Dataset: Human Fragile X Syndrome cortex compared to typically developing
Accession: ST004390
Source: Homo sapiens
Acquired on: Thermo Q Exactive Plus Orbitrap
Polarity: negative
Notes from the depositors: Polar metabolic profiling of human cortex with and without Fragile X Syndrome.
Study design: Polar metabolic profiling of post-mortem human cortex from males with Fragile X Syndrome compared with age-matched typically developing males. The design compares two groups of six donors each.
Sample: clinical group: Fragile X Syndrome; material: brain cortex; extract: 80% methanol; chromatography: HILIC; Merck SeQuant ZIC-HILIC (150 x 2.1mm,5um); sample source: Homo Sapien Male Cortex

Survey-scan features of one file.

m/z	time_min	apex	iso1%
378.956	10.08	6.4e4	-
547.169	10.08	6.1e4	-
540.994	10.08	5.2e4	-
473.067	10.08	4.4e4	-
595.129	10.08	3.7e4	-
300.979	10.10	3.3e5	9
117.018	10.10	2.8e5	-
203.067	10.10	1.7e5	-
349.054	10.10	1.5e5	-
75.007	10.10	1.2e5	-
312.891	10.10	1.0e5	-
97.028	10.10	9.3e4	-
113.023	10.10	9.3e4	-
235.013	10.10	9.2e4	-
396.979	10.10	7.9e4	-
527.958	10.10	7.6e4	-
279.037	10.10	7.5e4	-
154.061	10.10	7.0e4	-
112.039	10.10	6.4e4	-
215.032	10.10	6.0e4	-
195.050	10.10	6.0e4	-
421.066	10.10	5.1e4	-
330.050	10.10	4.4e4	-
270.216	10.10	4.4e4	-
120.056	10.10	4.4e4	-
294.015	10.10	4.1e4	-
421.104	10.10	3.9e4	-
110.035	10.10	3.9e4	-
390.955	10.10	3.8e4	-
220.178	10.10	3.7e4	-
330.902	10.10	3.6e4	-
366.109	10.11	3.4e5	-
226.996	10.11	1.9e5	-
318.989	10.11	1.0e5	-
298.046	10.11	5.8e4	-
360.011	10.11	5.3e4	-
308.072	10.11	4.9e4	-
303.030	10.11	4.5e4	-
491.133	10.11	4.5e4	-
439.086	10.11	4.1e4	-
